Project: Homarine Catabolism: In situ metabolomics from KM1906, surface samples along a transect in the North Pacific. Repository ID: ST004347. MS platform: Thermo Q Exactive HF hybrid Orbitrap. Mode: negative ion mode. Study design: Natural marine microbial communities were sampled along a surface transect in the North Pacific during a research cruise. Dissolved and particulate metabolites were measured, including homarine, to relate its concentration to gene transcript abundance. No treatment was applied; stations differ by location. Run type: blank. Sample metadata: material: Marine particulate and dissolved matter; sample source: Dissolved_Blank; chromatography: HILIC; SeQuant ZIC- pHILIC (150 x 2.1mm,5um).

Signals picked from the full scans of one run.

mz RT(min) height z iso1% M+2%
88.003 0.08 2.9e5 - - -
82.029 0.08 2.6e5 - - -
122.035 0.08 2.5e5 - - -
62.984 0.08 2.4e5 - - -
115.003 0.08 1.8e5 - - -
171.066 0.08 1.5e5 - - -
145.051 0.10 2.2e5 - - -
98.024 0.10 1.9e5 - - -
157.051 0.10 1.1e5 - - -
114.019 0.10 8.9e4 - - -
188.939 0.11 2.1e5 - - -
228.932 0.11 1.9e5 - - -
122.967 0.11 1.8e5 - - -
298.914 0.11 1.3e5 - - -
144.975 0.11 8.5e4 - - -
234.932 0.11 6.7e4 - - -
166.957 0.13 1.1e5 - - -
336.899 0.13 7.0e4 - - -
249.970 0.14 4.8e4 - - -
94.037 0.20 4.4e4 - - -
284.268 0.22 8.3e4 - - -
93.017 0.23 5.6e4 - - -
61.001 0.27 2.4e5 - - -
82.040 0.28 2.0e5 - - -
95.024 0.28 7.6e4 - - -
124.051 0.28 6.8e4 - - -
146.024 0.30 5.5e4 - - -
224.038 0.30 5.2e4 - - -
169.086 0.30 4.8e4 - - -
195.906 0.30 4.5e4 - - -
144.975 0.35 5.6e4 - - -
61.036 0.38 7.2e4 - - -
122.071 0.38 7.2e4 - - -
72.008 0.38 6.5e4 - - -
168.050 0.38 6.2e4 - - -
234.932 0.41 7.2e4 - - -
63.961 0.44 1.4e5 - - -
227.114 0.44 1.3e5 - - -
123.788 0.44 7.5e4 - - -
212.876 0.45 2.0e5 - - -
120.056 0.45 1.3e5 - - -
103.998 0.45 1.1e5 - - -
91.980 0.45 7.9e4 - - -
112.998 0.45 7.6e4 - - -
239.140 0.47 1.1e5 - - -
61.001 0.48 2.6e5 - - -
63.999 0.48 1.6e5 - - -
146.097 0.48 1.3e5 - - -
215.083 0.48 9.9e4 - - -
211.278 0.52 2.0e5 - - -
168.049 0.52 7.1e4 - - -
227.109 0.53 1.4e5 - - -
61.036 0.53 9.3e4 - - -
212.130 0.55 2.0e5 - - -
212.240 0.56 2.8e5 - - -
135.035 0.56 1.2e5 - - -
100.039 0.56 6.6e4 - - -
167.057 0.58 1.1e5 - - -
169.098 0.58 9.6e4 - - -
95.024 0.58 8.2e4 - - -
93.020 0.59 8.9e4 - - -
99.044 0.59 6.9e4 - - -
143.070 0.61 6.1e4 - - -
77.968 0.63 7.4e4 - - -
121.051 0.64 1.1e5 - - -
171.067 0.64 1.1e5 - - -
118.040 0.64 9.6e4 - - -
117.928 0.64 8.4e4 - - -
212.133 0.66 1.5e5 - - -
132.056 0.67 2.5e5 - - -
82.040 0.67 2.2e5 - - -
65.013 0.67 1.7e5 - - -
68.013 0.67 1.6e5 - - -
92.024 0.67 1.3e5 - - -
150.066 0.67 1.3e5 - - -
148.051 0.67 1.2e5 - - -
65.997 0.67 9.0e4 - - -
107.024 0.67 8.1e4 - - -
114.019 0.67 7.1e4 - - -
123.876 0.67 4.5e4 - - -
111.055 0.69 6.4e4 - - -
227.202 0.73 8.5e4 - - -
183.102 0.73 4.9e4 - - -
258.921 0.75 9.9e4 - - -
212.881 0.75 5.9e4 - - -
227.103 0.77 1.0e5 - - -
144.975 0.80 6.6e4 - - -
146.024 0.80 6.0e4 - - -
165.018 0.80 5.4e4 - - -
212.241 0.81 1.9e5 - - -
61.036 0.81 7.5e4 - - -
61.970 0.81 6.6e4 - - -
169.086 0.83 5.3e4 - - -
120.056 0.86 1.7e5 - - -
155.946 0.86 6.7e4 - - -
82.040 0.87 2.7e5 - - -
132.056 0.87 2.6e5 - - -
92.024 0.87 2.4e5 - - -
68.013 0.87 2.2e5 - - -
65.013 0.87 2.1e5 - - -
